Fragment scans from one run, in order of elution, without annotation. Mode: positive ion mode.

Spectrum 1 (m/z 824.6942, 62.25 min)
91.8919; 12
97.1012; 15
146.9814; 73
184.0729; 100
223.7583; 16
224.1680; 12
231.7716; 13
262.2525; 39
263.2555; 30
264.2705; 21
313.9605; 15
330.3736; 12
356.7940; 12
484.1943; 12
495.2532; 16
515.4490; 14
619.5987; 45
641.6016; 40
683.5945; 35
724.8875; 13
765.5767; 75
791.2933; 14

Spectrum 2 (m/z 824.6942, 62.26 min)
376.1805; 4
609.3594; 4
643.6715; 20
644.7024; 47
662.9281; 8
683.7336; 8
765.6094; 100
766.5714; 6
806.8027; 10

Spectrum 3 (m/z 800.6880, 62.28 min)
183.9906; 36
619.8258; 5
620.7183; 10
638.8092; 10
659.6475; 56
741.7271; 23
757.5665; 12
782.7467; 100

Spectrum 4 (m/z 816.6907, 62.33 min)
184.0833; 100
341.3035; 16
348.3724; 13
397.2800; 12
520.5621; 9
523.3644; 6
548.3977; 23
552.8490; 15
562.9641; 11
631.9015; 20
653.5602; 9
655.8374; 6
675.8375; 37
691.7223; 13
718.6063; 16
772.6217; 25
773.6067; 21
798.7950; 45
801.6975; 17

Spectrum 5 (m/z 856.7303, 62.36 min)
183.9653; 44
572.2836; 4
636.8458; 8
671.6921; 12
673.6859; 6
687.1364; 6
715.6853; 18
733.6648; 10
766.5702; 4
767.7836; 5
769.5887; 31
770.7455; 7
780.8395; 21
797.5918; 100
798.5702; 21
813.7611; 61
820.6888; 12
822.8164; 4
838.9650; 22

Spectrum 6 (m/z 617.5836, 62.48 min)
163.1713; 5
264.2981; 12
279.1589; 13
291.2679; 4
293.2694; 9
307.3130; 100
309.2727; 37
310.3842; 12
321.2697; 7
333.4025; 17
334.3180; 5
351.4125; 7
352.2430; 5
361.4334; 4
371.3852; 5
431.6874; 6
455.6963; 7
545.7562; 5
581.7672; 10
588.5562; 13
599.5323; 46
600.4222; 11

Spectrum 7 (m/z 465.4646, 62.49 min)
391.4145; 15
393.4795; 5
411.4086; 100

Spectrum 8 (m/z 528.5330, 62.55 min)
113.0949; 18
122.0380; 36
175.1068; 29
199.0573; 32
252.2478; 33
262.2311; 53
324.3703; 15
359.3066; 14
366.2468; 32
444.3578; 65
448.3016; 30
468.0851; 33
469.5550; 31
510.6590; 100
511.6159; 69

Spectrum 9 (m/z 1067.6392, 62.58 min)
310.3057; 6
542.2751; 4
651.5131; 4
787.3326; 26
843.3914; 100
899.4534; 98
917.0332; 5
955.5175; 86
1011.5752; 9

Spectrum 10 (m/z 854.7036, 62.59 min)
184.0730; 100
612.0211; 4
851.6629; 5

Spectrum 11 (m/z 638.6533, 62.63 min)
222.0905; 38
266.2628; 18
311.3516; 48
327.2633; 46
438.5291; 44
567.4227; 53
582.3698; 100
593.6862; 81
623.7211; 34

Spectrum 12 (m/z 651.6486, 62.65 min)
341.3311; 11
342.3519; 11
593.7074; 13
594.6082; 100
633.9407; 10
634.8035; 12

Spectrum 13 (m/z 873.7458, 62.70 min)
184.0728; 100
185.0766; 25
186.0772; 15

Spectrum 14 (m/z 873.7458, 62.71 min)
184.0589; 100
185.0345; 28
186.0170; 67
407.4343; 15
417.3155; 15
467.4330; 65
486.5029; 13
506.3083; 50
517.4790; 12
535.5330; 19
575.7446; 13
589.5165; 38
652.9264; 15
669.5627; 14
743.5509; 18
757.7338; 18
808.7869; 14
811.0675; 18
814.8383; 26
819.9818; 12
854.8694; 18
856.0542; 46

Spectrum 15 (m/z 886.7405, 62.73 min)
252.2680; 15
264.2681; 100
282.2772; 7
618.6091; 10
630.6136; 36
632.6288; 6
648.6307; 11

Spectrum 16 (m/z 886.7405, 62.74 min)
445.2403; 4
518.3519; 5
528.3574; 6
529.5524; 7
540.1822; 10
559.3473; 5
648.3197; 4
648.9320; 9
692.9817; 8
706.7225; 10
747.0742; 8
769.1743; 6
796.6339; 7
799.4868; 6
808.7810; 7
810.7177; 63
850.8114; 100
851.7576; 70
852.8485; 20
868.3937; 34
868.9950; 11

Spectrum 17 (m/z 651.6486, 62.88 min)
143.0039; 14
145.1343; 7
169.0159; 11
180.9965; 14
183.2156; 7
185.1052; 17
189.1918; 8
195.1610; 15
197.1280; 7
201.2095; 13
225.1326; 13
267.3370; 16
293.3248; 9
325.3039; 7
341.3858; 71
342.3204; 12
367.3176; 8
395.7811; 9
577.5188; 8
595.4863; 7
621.7453; 9
633.6661; 100

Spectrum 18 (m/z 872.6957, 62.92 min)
183.9846; 100
184.9813; 30
186.0247; 10
429.2696; 7
466.2961; 40
506.3196; 57
853.8835; 8
854.8470; 19

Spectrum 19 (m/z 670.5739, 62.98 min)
268.3237; 13
296.2048; 5
385.3353; 49
607.6370; 41
624.6302; 7
625.6542; 62
634.6751; 7
652.6758; 100
653.7039; 38

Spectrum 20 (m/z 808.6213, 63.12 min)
616.6174; 16
628.7139; 100
629.3977; 8
630.7372; 48
646.6919; 59
648.6575; 5
684.7170; 29
718.6544; 5
749.8489; 10
790.7394; 7

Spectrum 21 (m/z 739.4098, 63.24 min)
339.9665; 20
347.3431; 27
365.3334; 100
482.5467; 4
722.2350; 55

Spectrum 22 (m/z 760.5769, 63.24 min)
183.9637; 100
368.2949; 4
390.2633; 7
391.2889; 10
392.2868; 16
393.2843; 18
394.2956; 5
619.6254; 85
741.6429; 6
742.6804; 5

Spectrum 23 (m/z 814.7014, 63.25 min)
120.9663; 11
164.0085; 15
184.0730; 100
185.0777; 5
207.9986; 8
264.2672; 5
304.3711; 4
673.5157; 29
814.6903; 4

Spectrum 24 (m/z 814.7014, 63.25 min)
184.0485; 8
629.6746; 17
634.7646; 12
652.7217; 5
673.5869; 41
674.5751; 5
716.5892; 11
771.5082; 30
796.7621; 100

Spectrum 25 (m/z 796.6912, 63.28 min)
252.2682; 13
253.2717; 12
264.2684; 100
265.2717; 97
266.2748; 27
282.2789; 10
283.2823; 10
616.6311; 5
618.6451; 6
634.6410; 5

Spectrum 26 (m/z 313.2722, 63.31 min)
81.0951; 14
83.0873; 16
95.0750; 23
109.1437; 27
111.0913; 5
123.1454; 11
125.1359; 8
137.1204; 13
239.2596; 92
257.2564; 68
313.2712; 100

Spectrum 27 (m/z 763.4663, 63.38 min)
184.0045; 100
185.1846; 9
311.3298; 17
361.4164; 12
435.2171; 9
437.0611; 20
480.6753; 20
507.5883; 54
551.4997; 15
554.7495; 16
579.5143; 18
586.5388; 8
611.6176; 14
622.7852; 16
623.5816; 23
635.5640; 11
666.7087; 58
703.7643; 17
722.7825; 9
740.2706; 13
745.7241; 8
746.7048; 47

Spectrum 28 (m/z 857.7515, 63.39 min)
91.1038; 6
120.9661; 15
184.0730; 100
185.0761; 11
186.0458; 6
198.9379; 7
207.9974; 69
326.3797; 6
329.1695; 6
373.7274; 6
592.8149; 7
651.5293; 13
673.5154; 26
700.1356; 6
740.9865; 6
816.3082; 6

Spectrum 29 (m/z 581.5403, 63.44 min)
138.0862; 6
171.1002; 8
207.9717; 11
235.9998; 7
525.3819; 100
526.2934; 14
545.5635; 31
564.6541; 13

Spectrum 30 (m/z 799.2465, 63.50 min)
264.2710; 7
265.3222; 56
266.7013; 13
371.4461; 33
417.0125; 5
547.4572; 35
607.4537; 7
616.7590; 19
617.8151; 100
618.6315; 28
619.9498; 50
623.7068; 5
635.8190; 20
636.8009; 14
637.8300; 15
647.6959; 13
740.7196; 8
753.8737; 16
757.9786; 7
771.2178; 13
781.8101; 8
784.7899; 24

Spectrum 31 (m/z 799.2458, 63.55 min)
264.2983; 34
265.3073; 53
404.3879; 5
414.8727; 6
505.4507; 7
547.4189; 6
606.7473; 8
614.7086; 18
615.7717; 18
616.7289; 63
617.7764; 43
618.7546; 100
619.7971; 40
634.8350; 9
635.7634; 10
636.7805; 43
637.9317; 7
676.2511; 8
739.7817; 16
741.0608; 8
755.6985; 61
780.8441; 15

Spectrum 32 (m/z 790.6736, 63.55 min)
184.0353; 18
264.2794; 34
547.2489; 54
576.5680; 42
605.6302; 26
689.1732; 33
747.4902; 70
773.7278; 100

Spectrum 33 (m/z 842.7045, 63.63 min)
364.2696; 5
516.3853; 14
599.6276; 11
605.3801; 6
613.6434; 4
656.7734; 5
719.5684; 5
762.4651; 7
765.8973; 16
767.4432; 7
787.4185; 100
812.2551; 9
824.0011; 17
825.0172; 23

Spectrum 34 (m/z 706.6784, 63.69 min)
184.0136; 51
393.1404; 5
394.3750; 7
409.3806; 8
454.2947; 8
565.7036; 16
579.3997; 18
580.4019; 100
581.3613; 9
601.7390; 9
619.5695; 8
630.6686; 29
632.8035; 6
646.4962; 6
648.7419; 72
661.7506; 19
672.5459; 5
688.7891; 32
689.6580; 18

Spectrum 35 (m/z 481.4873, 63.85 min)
406.4485; 11
425.4635; 6
426.4914; 59
427.4604; 100
428.1683; 6

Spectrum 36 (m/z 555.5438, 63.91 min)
121.0724; 40
241.2731; 12
309.2491; 30
311.1265; 7
314.2397; 12
315.1134; 38
323.1831; 15
364.4434; 42
373.4429; 23
389.3883; 31
447.5117; 39
482.3174; 16
485.5188; 23
495.3674; 55
497.2690; 94
499.3676; 100
528.4088; 41
537.4891; 54
538.2086; 44
551.0925; 45

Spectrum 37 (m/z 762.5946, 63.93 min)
184.0062; 100
184.9617; 7

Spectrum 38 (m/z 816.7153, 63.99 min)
183.9534; 20
631.6871; 13
652.7733; 12
653.7538; 29
654.6990; 100
675.7054; 11
773.5190; 8
798.7080; 10

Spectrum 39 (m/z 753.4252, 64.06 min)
315.2679; 12
357.2787; 11
363.4181; 17
388.3488; 24
389.2635; 19
392.3358; 40
394.2573; 9
398.3518; 8
399.2508; 15
414.3280; 42
441.4519; 10
465.4991; 7
611.8368; 6
619.5455; 15
655.7322; 42
671.3708; 16
692.6394; 20
693.5919; 13
694.6879; 60
709.7112; 100
725.9041; 13
735.7982; 29

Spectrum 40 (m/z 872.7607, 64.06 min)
184.0729; 100
185.0766; 17
186.0773; 5
634.6483; 11

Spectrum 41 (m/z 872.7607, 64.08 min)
183.9434; 43
184.8498; 20
311.2421; 22
504.4328; 17
505.4333; 13
598.5460; 100
599.6832; 22
687.6443; 21
709.4917; 13
730.6836; 13
733.4683; 13
768.9999; 10
792.5647; 10
812.7330; 9
813.6261; 12
814.6797; 29
829.5557; 10
838.7914; 12
845.0674; 15
853.9351; 72
854.6785; 70
855.6307; 15

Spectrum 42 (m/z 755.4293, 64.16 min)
340.0146; 17
341.0566; 5
341.9951; 35
361.4377; 34
379.3905; 100
380.4108; 48
381.4612; 82
697.6611; 4
736.8578; 5
738.3127; 81
738.9241; 8

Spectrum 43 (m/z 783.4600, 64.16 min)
146.9812; 14
184.0729; 100
185.0765; 11
600.5016; 8

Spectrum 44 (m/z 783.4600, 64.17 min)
184.1420; 29
393.1877; 11
496.4660; 4
599.7112; 7
600.6228; 19
602.7568; 4
603.7538; 31
605.6824; 4
621.8202; 13
642.7450; 8
723.6641; 18
724.5813; 100
734.8113; 4
740.5154; 6
765.6079; 7

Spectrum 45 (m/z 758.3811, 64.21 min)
95.0853; 5
146.9813; 10
149.0442; 6
184.0729; 100
281.0497; 5
293.2773; 4
294.3145; 9
339.2868; 11
359.0280; 5
367.3200; 76
369.3349; 34
390.2730; 5
392.2922; 12
395.3504; 8
758.3813; 82

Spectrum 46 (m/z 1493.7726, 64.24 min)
337.4170; 5
597.5198; 27
623.5058; 27
853.5885; 7
871.4738; 92
872.3318; 6
873.5219; 8
879.4146; 5
895.4583; 14
896.5160; 4
897.5103; 100
921.4532; 6
945.5552; 9

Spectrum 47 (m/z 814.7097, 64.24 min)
120.9658; 12
164.0078; 23
184.0729; 100
185.0762; 5
207.9978; 11
634.6497; 6
651.5339; 12
673.5152; 49
771.4926; 5

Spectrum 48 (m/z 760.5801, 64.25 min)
184.0133; 41
392.2951; 5
742.6464; 3
743.7310; 2
760.5701; 100

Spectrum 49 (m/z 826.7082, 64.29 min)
542.5547; 4
621.6481; 4
646.6552; 8
673.6287; 12
685.6392; 7
714.4027; 5
763.7145; 5
767.6510; 100
768.4220; 6
771.6077; 8
781.8345; 4
783.7216; 20
800.4747; 4
808.9429; 33

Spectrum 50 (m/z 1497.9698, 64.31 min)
598.5988; 11
599.5455; 22
600.5698; 17
601.7235; 10
623.6221; 21
624.6278; 20
625.6140; 18
626.6676; 12
848.5392; 17
871.5946; 30
872.5537; 40
873.5505; 98
874.5555; 83
875.6077; 33
896.7065; 14
897.5575; 64
898.5684; 100
899.5675; 61
900.5841; 51
901.5564; 13
923.4722; 10
924.6079; 13

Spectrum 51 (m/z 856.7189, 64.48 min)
184.0789; 36
306.0166; 7
449.1916; 8
460.1962; 7
464.4459; 8
465.3637; 6
468.2700; 6
584.2841; 6
616.2489; 7
628.8046; 10
671.5945; 18
672.8693; 10
673.6088; 11
715.6094; 14
757.6364; 5
769.5797; 100
770.6472; 7
796.7080; 8
797.6272; 75
838.0438; 21
838.9276; 38
847.7390; 15

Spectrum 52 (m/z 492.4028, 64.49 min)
125.0927; 18
213.0883; 52
239.0990; 56
275.2766; 65
359.1362; 36
405.2693; 20
426.5061; 55
429.4453; 80
438.4586; 35
449.4736; 100
457.4156; 60
464.3779; 21
474.4354; 80
490.2471; 32

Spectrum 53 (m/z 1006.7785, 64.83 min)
341.2568; 11
402.2512; 10
599.6065; 11
627.5408; 100
823.7611; 5
989.4130; 4

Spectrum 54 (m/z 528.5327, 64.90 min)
183.9507; 14
213.2501; 11
226.0916; 9
244.2867; 13
262.2702; 57
264.2100; 10
314.0532; 17
387.2655; 23
416.2542; 20
419.4035; 22
429.0057; 12
449.3526; 12
450.1275; 13
465.5621; 60
468.4476; 30
470.3236; 30
483.3768; 41
492.3387; 25
493.4798; 10
500.4710; 12
505.3862; 10
511.4500; 100

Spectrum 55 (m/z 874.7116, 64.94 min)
184.0079; 100
185.0749; 22
186.0499; 7
733.6251; 4

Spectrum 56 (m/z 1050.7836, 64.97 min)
348.3596; 4
400.2388; 9
415.4873; 3
424.2950; 8
428.2880; 4
439.3850; 3
443.1339; 5
526.4201; 25
544.3972; 7
666.7783; 4
746.6913; 18
764.6931; 44
766.3490; 5
767.5389; 3
867.7281; 7
881.3284; 3
952.8165; 3
991.7804; 6
1032.4338; 5
1033.1460; 6
1042.0294; 3
1050.7681; 100

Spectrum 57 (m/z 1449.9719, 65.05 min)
573.7758; 36
574.6440; 26
575.6044; 29
576.5416; 40
577.5927; 22
599.8906; 20
600.7903; 53
601.6215; 20
602.6781; 29
823.5391; 40
847.6436; 54
848.6327; 100
849.5422; 85
850.5750; 51
851.5981; 45
873.6272; 72
874.5414; 89
875.5740; 85
876.5872; 40
877.6555; 50
901.5276; 31
903.7134; 23

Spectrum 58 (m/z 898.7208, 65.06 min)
184.1013; 6
256.9488; 9
275.0882; 20
337.3240; 6
598.4659; 7
617.5044; 4
623.6617; 22
624.5906; 100
625.5543; 88
692.2476; 4
712.8280; 7
810.6801; 9
836.1692; 8
838.9211; 7
839.6919; 13
843.4844; 25
870.2682; 6
880.0060; 4

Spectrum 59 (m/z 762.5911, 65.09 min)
183.9856; 100
185.0669; 10
719.5996; 7
744.1432; 6

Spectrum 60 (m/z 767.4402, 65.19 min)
195.1505; 11
265.2784; 68
266.2829; 25
276.8935; 27
302.2557; 14
415.1920; 29
482.3563; 25
543.7272; 31
569.4624; 15
586.4963; 27
587.7314; 100
613.5229; 82
627.5919; 61
643.7211; 26
677.6049; 15
738.7958; 38
749.0649; 37
749.6869; 40

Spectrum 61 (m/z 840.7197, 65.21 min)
207.9340; 10
481.5576; 12
483.4895; 8
491.3697; 9
567.9135; 12
584.2045; 7
633.6616; 11
655.6830; 68
657.7522; 12
660.8068; 6
679.0323; 12
699.4938; 8
707.8953; 12
742.9059; 13
752.8812; 11
771.7428; 11
777.8948; 34
781.6832; 14
799.8173; 13
815.5414; 10
822.8497; 100
824.4768; 8

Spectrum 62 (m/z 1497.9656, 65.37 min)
575.5247; 32
598.6492; 17
601.6250; 23
623.5842; 24
625.5972; 26
649.6500; 28
849.4531; 84
871.5255; 81
872.4968; 82
873.4559; 63
874.4578; 27
875.4999; 66
877.5586; 32
895.6176; 56
897.5424; 100
898.5615; 40
899.5540; 95
900.5388; 82
901.4860; 28
921.4812; 19
922.6221; 16
923.5305; 79

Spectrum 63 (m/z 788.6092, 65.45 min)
184.0181; 100
404.2627; 17
520.4720; 6
522.3621; 4
550.4693; 5
600.7273; 4
603.7119; 7
635.6267; 35
647.5068; 12
651.6996; 4
690.7914; 8
770.6531; 36

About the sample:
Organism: Mus musculus
Acquired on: LTQ Orbitrap Velos
Method: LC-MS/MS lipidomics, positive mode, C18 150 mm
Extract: MPLEx chloroform/methanol, lipid phase
Material: brain cortex
Time: 2 days
Strain: C57BL/6J
Treatment: wild-type West Nile virus
Dataset: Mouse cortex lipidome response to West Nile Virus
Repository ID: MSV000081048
